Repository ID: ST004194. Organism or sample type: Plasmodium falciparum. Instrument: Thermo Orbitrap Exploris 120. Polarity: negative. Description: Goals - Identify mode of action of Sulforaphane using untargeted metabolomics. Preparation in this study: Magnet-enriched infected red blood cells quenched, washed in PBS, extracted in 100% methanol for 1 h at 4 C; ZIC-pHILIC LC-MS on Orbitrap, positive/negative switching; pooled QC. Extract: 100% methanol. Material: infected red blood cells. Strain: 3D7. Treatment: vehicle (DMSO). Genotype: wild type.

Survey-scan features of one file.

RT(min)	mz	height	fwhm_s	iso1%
11.06	301.117	6.1e4	8	-
11.08	548.191	5.5e5	7	17
11.08	427.125	3.2e5	11	18
11.08	587.231	2.9e5	11	30
11.08	298.114	1.8e5	5	-
11.08	708.185	9.6e4	7	-
11.08	228.064	7.3e4	11	-
11.09	167.837	4.1e5	4	-
11.09	122.985	2.5e5	12	-
11.09	74.025	1.7e5	18	-
11.09	200.056	1.6e5	18	-
11.09	679.261	9.7e4	5	-
11.09	728.255	8.8e4	5	-
11.09	247.059	7.3e4	16	-
11.09	174.840	5.9e4	6	-
11.11	136.863	2.7e5	12	-
11.11	225.065	1.6e5	10	-
11.11	242.080	1.0e5	10	-
11.11	152.012	9.2e4	13	-
11.11	226.049	8.3e4	5	-
11.11	294.051	7.1e4	11	-
11.11	950.299	6.2e4	5	-
11.11	488.331	6.1e4	8	-
11.12	584.168	5.1e5	9	22
11.12	130.062	3.4e5	13	-
11.12	532.171	2.0e5	8	-
11.12	767.234	1.7e5	8	-
11.12	95.962	1.0e5	10	-
11.12	891.252	7.7e4	9	-
11.12	796.292	7.4e4	6	-
11.12	769.231	6.3e4	6	-
11.12	715.238	6.2e4	11	-
11.14	401.101	6.1e5	8	13
11.14	134.865	5.7e5	38	-
11.14	764.231	1.0e5	8	-
11.14	622.142	9.9e4	8	-
11.14	138.860	6.4e4	13	-
11.15	430.160	2.9e5	11	16
11.15	620.144	1.3e5	9	-
11.15	398.099	9.5e4	6	-
11.15	803.210	7.5e4	6	-
11.15	534.168	7.0e4	6	-
11.15	459.060	6.6e4	5	-
11.17	167.837	6.5e5	8	-
11.17	367.105	4.7e5	12	-
11.17	132.900	4.1e5	5	-
11.17	110.985	3.7e5	13	-
11.17	171.832	2.9e5	12	-
11.17	153.869	1.5e5	8	-
11.17	306.050	1.2e5	17	-
11.17	185.093	1.1e5	6	-
11.17	581.165	1.0e5	8	-
11.17	437.078	9.4e4	6	-
11.17	613.226	6.5e4	13	-
11.17	642.126	6.1e4	7	-
11.17	418.112	6.0e4	12	-
11.18	731.221	2.8e5	8	-
11.18	173.829	1.4e5	16	-
11.18	229.083	9.0e4	7	-
11.18	914.287	7.9e4	6	-
11.18	103.040	6.6e4	13	-
11.18	503.301	6.2e4	6	-
11.20	383.100	6.1e5	11	14
11.20	134.866	3.1e5	12	-
11.20	366.109	1.4e5	9	-
11.20	733.218	1.3e5	9	-
11.20	382.103	1.3e5	11	-
11.20	489.280	1.2e5	12	-
11.20	688.188	7.7e4	10	-
11.20	225.061	7.1e4	9	-
11.20	93.020	5.9e4	6	-
11.21	570.137	1.0e5	12	-
11.21	512.178	7.5e4	7	-
11.21	194.046	7.0e4	12	-
11.23	548.155	4.7e5	10	17
11.23	659.231	3.6e5	8	24
11.23	487.324	2.7e5	21	31
11.23	487.328	2.7e5	36	32
11.23	321.130	2.5e5	11	-
11.23	273.038	2.3e5	11	-
11.23	274.141	1.2e5	12	-
11.23	695.244	1.1e5	12	-
11.23	792.155	8.1e4	6	-
11.23	878.274	6.2e4	6	-
11.24	476.165	1.7e5	5	-
11.24	215.027	1.4e5	13	-
11.24	175.061	1.3e5	13	-
11.24	487.336	1.3e5	15	-
11.24	612.406	9.5e4	30	-
11.24	413.215	9.1e4	11	-
11.24	215.042	8.1e4	22	-
11.24	161.057	7.3e4	13	-
11.24	842.298	7.3e4	7	-
11.24	204.051	7.2e4	7	-
11.24	149.046	7.0e4	12	-
11.26	146.043	5.1e5	6	-
11.26	196.811	4.4e5	4	-
11.26	177.845	3.5e5	5	-
11.26	487.287	3.1e5	11	-
11.26	179.842	3.1e5	5	-
11.26	587.231	2.9e5	5	-
11.26	166.833	2.3e5	6	-
11.26	681.214	9.0e4	7	-
11.26	248.046	8.3e4	10	-
11.26	110.025	6.6e4	12	-
11.26	152.002	6.0e4	10	-
11.26	201.040	5.9e4	18	-
11.27	491.309	6.4e5	35	-
11.27	173.045	3.3e5	31	-
11.27	326.109	3.1e5	14	-
11.27	651.143	2.0e5	21	-
11.27	436.230	1.5e5	19	-
11.27	609.088	1.5e5	13	-
11.27	387.071	1.3e5	10	-
11.27	264.138	1.3e5	33	-
11.27	825.554	1.2e5	7	-
11.27	428.027	1.2e5	18	-
11.27	365.088	1.1e5	12	-
11.27	168.030	1.1e5	11	-
11.27	99.009	1.1e5	50	-
11.27	327.181	1.0e5	27	-
11.27	698.080	5.8e4	15	-
11.29	246.058	4.1e5	25	-
11.29	422.215	3.6e5	22	-
11.29	203.056	1.9e5	23	-
11.29	616.198	1.4e5	11	-
11.29	386.130	1.3e5	16	-
11.29	196.065	1.3e5	24	-
11.29	229.108	1.1e5	29	-
11.29	940.645	1.1e5	19	-
11.29	93.020	1.0e5	25	-
11.29	357.134	9.8e4	9	-
11.29	220.147	9.7e4	6	-
11.29	713.514	9.6e4	8	-
11.29	427.273	9.1e4	8	-
11.29	221.067	8.1e4	18	-
11.29	111.009	6.3e4	8	-
11.30	165.041	2.7e5	82	-
11.30	433.132	2.2e5	14	-
11.30	215.038	1.8e5	25	-
11.30	245.043	1.3e5	14	-
11.30	817.219	1.2e5	6	-
11.30	498.147	1.1e5	9	-
11.30	498.135	9.1e4	11	-
11.30	286.105	7.6e4	11	-
11.30	231.087	6.9e4	11	-
11.30	243.087	6.5e4	8	-
11.32	597.387	6.2e5	25	-
11.32	417.163	5.3e5	12	25
11.32	487.100	3.1e5	14	-
11.32	136.863	2.6e5	8	-
11.32	272.089	2.5e5	14	-
11.32	278.188	2.5e5	25	-
11.32	147.043	1.9e5	13	-
11.32	146.051	1.7e5	11	-
11.32	824.551	1.7e5	11	-
11.32	598.381	1.4e5	10	-
11.32	315.069	1.2e5	9	-
11.32	272.054	1.0e5	8	-
11.32	308.099	8.6e4	13	-
11.32	664.153	7.6e4	8	-
11.32	612.124	7.3e4	8	-
11.32	299.259	5.9e4	7	-
11.33	265.083	5.2e5	11	15
11.33	204.004	4.9e5	14	-
11.33	193.065	4.2e5	8	-
11.33	242.151	4.1e5	16	-
11.33	146.042	3.7e5	13	-
11.33	611.403	2.3e5	27	-
11.33	424.212	1.4e5	24	-
11.33	265.148	9.9e4	26	-
11.33	331.046	9.5e4	9	-
11.33	276.057	7.8e4	21	-
11.33	283.030	7.1e4	17	-
11.35	293.099	1.5e5	12	-
11.35	501.126	1.4e5	8	-
11.35	370.235	1.3e5	17	-
11.35	634.153	1.3e5	7	-
11.35	468.128	1.2e5	11	-
11.35	337.063	1.0e5	9	-
11.35	424.238	1.0e5	11	-
11.35	279.180	8.5e4	24	-
11.35	319.241	7.6e4	10	-
11.35	481.087	6.9e4	5	-
11.37	174.041	3.9e5	12	-
11.37	334.033	2.7e5	15	-
11.37	340.042	2.6e5	7	-
11.37	354.072	1.7e5	9	-
11.37	652.136	1.4e5	15	-
11.37	659.115	8.1e4	8	-
11.37	595.057	7.6e4	6	-
11.37	221.970	6.4e4	10	-
11.38	119.035	4.3e5	26	-
11.38	236.105	3.2e5	26	-
11.38	288.084	2.7e5	8	-
11.38	222.968	2.2e5	20	-
11.38	206.001	1.8e5	13	-
11.38	98.974	1.3e5	25	-
11.38	188.068	1.2e5	13	-
11.38	375.081	1.2e5	6	-
11.38	506.047	1.1e5	8	-
11.38	389.270	1.0e5	32	-
11.38	305.065	8.9e4	18	-
11.38	849.511	8.5e4	8	-
11.38	215.056	7.6e4	25	-
11.38	183.103	7.1e4	15	-
11.38	326.961	6.9e4	6	-
11.38	192.991	6.8e4	6	-
11.40	435.227	5.2e5	24	-
11.40	248.984	4.6e5	11	-
11.40	305.216	4.0e5	27	-
11.40	191.056	3.2e5	31	-
11.40	79.387	2.8e5	23	-
11.40	212.962	2.8e5	7	-
11.40	277.051	2.8e5	24	-
11.40	273.073	2.5e5	15	-
11.40	205.072	2.3e5	26	-
11.40	598.391	2.2e5	21	-
11.40	358.036	2.1e5	9	-
11.40	157.051	2.0e5	26	-
11.40	647.380	1.9e5	25	38
11.40	272.063	1.4e5	6	-
11.40	221.082	1.3e5	44	-
11.40	458.092	1.2e5	11	-
11.40	239.077	1.2e5	24	-
11.40	217.072	1.1e5	26	-
11.40	517.100	8.9e4	7	-
11.40	145.014	8.0e4	37	-
11.40	202.072	7.6e4	33	-
11.40	202.961	7.6e4	15	-
11.40	503.069	7.2e4	5	-
11.40	941.641	6.5e4	18	-
11.41	220.971	5.8e5	15	-
11.41	650.139	4.3e5	19	-
11.41	377.085	3.2e5	11	-
11.41	290.044	2.8e5	13	-
11.41	478.090	2.4e5	9	-
11.41	210.932	2.0e5	15	-
11.41	417.180	1.9e5	15	-
11.41	351.070	1.8e5	11	-
11.41	437.224	1.7e5	26	-
11.41	221.155	1.7e5	27	-
11.41	88.004	1.6e5	26	-
11.41	328.169	1.6e5	17	-
11.41	170.082	1.5e5	43	-
11.41	229.012	1.4e5	8	-
11.41	939.642	1.4e5	19	-
11.41	470.083	1.4e5	8	-
11.41	313.081	1.3e5	9	-
11.41	219.034	1.3e5	24	-
11.41	139.007	1.1e5	24	-
11.41	319.007	1.1e5	22	-
11.41	199.098	1.1e5	25	-
11.41	227.093	9.9e4	23	-
11.41	186.041	9.9e4	18	-
11.41	149.009	9.8e4	33	-
11.41	449.198	9.7e4	9	-
11.41	440.082	8.8e4	8	-
11.41	307.061	8.1e4	15	-
11.41	79.609	8.0e4	21	-
11.41	367.064	8.0e4	8	-
11.41	232.925	6.9e4	10	-
11.41	823.555	6.2e4	10	-
11.41	463.214	6.0e4	5	-
11.43	423.208	5.5e5	26	-
11.43	154.062	5.3e5	27	-
11.43	208.935	3.8e5	16	-
11.43	131.035	2.8e5	24	-
11.43	79.498	2.3e5	24	-
11.43	159.066	1.8e5	27	-
11.43	103.999	1.7e5	28	-
11.43	246.978	1.5e5	6	-
11.43	99.926	1.4e5	20	-
11.43	181.038	1.3e5	7	-
11.43	197.093	1.2e5	23	-
11.43	379.083	1.1e5	14	-
11.43	661.395	1.0e5	27	-
11.43	286.912	1.0e5	14	-
11.43	300.049	1.0e5	16	-
11.43	969.705	9.5e4	18	-
11.43	311.296	9.0e4	49	-
11.43	216.051	7.9e4	12	-
11.43	302.533	7.5e4	7	-
11.43	205.018	7.4e4	11	-
11.43	623.343	6.9e4	6	-
11.43	269.089	6.8e4	4	-
11.43	180.860	6.7e4	11	-
11.43	203.092	6.4e4	15	-
11.44	177.845	4.5e5	5	-
11.44	179.842	4.3e5	4	-
11.44	158.847	4.2e5	9	-
11.44	495.042	4.1e5	7	14
11.44	137.892	4.0e5	7	-
11.44	166.833	3.1e5	8	-
11.44	203.799	2.9e5	6	-
11.44	153.869	2.2e5	8	-
11.44	248.023	2.0e5	16	-
11.44	181.839	1.7e5	10	-
11.44	415.112	1.6e5	7	-
11.44	430.062	1.5e5	12	-
11.44	248.054	1.5e5	22	-
11.44	301.065	1.4e5	5	-
11.44	127.051	1.3e5	8	-
11.44	82.954	1.2e5	8	-
11.44	138.890	1.1e5	7	-
11.44	387.240	9.8e4	26	-
11.44	382.094	9.2e4	6	-
11.44	543.232	8.6e4	9	-
11.44	220.147	7.8e4	5	-
11.46	304.044	4.5e5	8	-
11.46	170.997	2.5e5	25	-
11.46	325.125	1.8e5	9	-
11.46	228.965	1.3e5	11	-
11.46	380.014	1.1e5	15	-
11.46	174.829	1.1e5	13	-
11.46	303.049	1.0e5	13	-
11.46	503.301	1.0e5	15	-
11.47	324.052	6.3e5	25	11
11.47	187.097	5.0e5	26	-
11.47	178.051	4.2e5	25	-
11.47	487.329	2.6e5	16	-
11.47	143.035	2.6e5	28	-
11.47	215.040	2.3e5	25	-
11.47	239.140	2.1e5	48	-
11.47	132.033	2.0e5	12	-
11.47	92.928	1.9e5	15	-
11.47	116.035	1.9e5	23	-
11.47	142.051	1.8e5	28	-
11.47	203.020	1.8e5	9	-
11.47	628.056	1.7e5	14	-
11.47	326.026	1.6e5	7	-
11.47	114.020	1.5e5	20	-
11.47	94.925	1.4e5	17	-
11.47	198.077	1.3e5	36	-
11.47	122.025	1.3e5	25	-
11.47	293.010	1.2e5	8	-
11.47	130.957	9.7e4	17	-
11.47	189.077	9.4e4	19	-
11.47	492.312	9.2e4	35	-
11.47	270.215	7.1e4	45	-
11.47	219.051	6.7e4	29	-
11.47	485.279	6.5e4	8	-
11.47	111.020	6.4e4	6	-
11.49	75.009	4.0e5	44	-
11.49	105.019	2.3e5	18	-
11.49	380.987	1.2e5	15	-
11.49	102.020	1.1e5	29	-
11.49	285.271	8.6e4	46	-
11.49	207.051	7.6e4	28	-
11.50	168.836	3.0e5	16	-
11.50	136.863	2.8e5	9	-
11.50	177.040	2.2e5	32	-
11.50	173.082	2.1e5	28	-
11.50	187.061	2.0e5	29	-
11.50	301.217	1.7e5	48	-
11.50	298.247	1.0e5	51	-
11.50	376.969	9.0e4	19	-
11.50	162.982	8.8e4	20	-
11.50	647.065	7.5e4	5	-
11.50	300.081	7.2e4	10	-
11.50	362.970	6.5e4	8	-
11.52	191.020	5.1e5	34	-
11.52	115.004	3.2e5	15	-
11.52	179.056	2.8e5	31	-
11.52	811.538	2.0e5	11	-
11.52	401.006	1.8e5	13	-
11.52	304.061	1.7e5	24	-
11.52	456.066	1.6e5	9	-
11.52	144.067	1.3e5	32	-
11.52	610.115	1.2e5	10	-
11.52	307.166	9.7e4	28	-
11.52	158.082	8.6e4	19	-
11.52	382.011	7.9e4	16	-
11.52	518.272	7.6e4	11	-
11.52	110.025	7.2e4	26	-
11.52	339.179	6.5e4	15	-
11.52	126.056	6.0e4	43	-
11.53	87.009	5.4e5	44	-
11.53	487.282	2.4e5	19	-
11.53	247.039	1.1e5	9	-
11.53	185.118	1.1e5	48	-
11.53	372.115	1.0e5	9	-
11.53	471.263	1.0e5	20	-
11.53	201.113	9.0e4	31	-
11.53	315.096	7.8e4	9	-
11.53	287.037	7.8e4	8	-
11.55	189.040	2.7e5	32	-
11.55	217.083	2.3e5	14	-
11.55	478.048	1.7e5	8	-
11.55	309.171	1.2e5	33	-
11.55	585.074	1.0e5	7	-
11.55	479.072	7.0e4	8	-
11.56	170.833	5.0e5	16	-
11.56	810.535	4.3e5	12	-
11.56	189.989	3.4e5	12	-
11.56	419.116	3.4e5	13	-
11.56	457.248	1.5e5	15	-
11.56	191.986	1.4e5	11	-
11.56	185.082	1.3e5	31	-
11.56	201.077	1.2e5	15	-
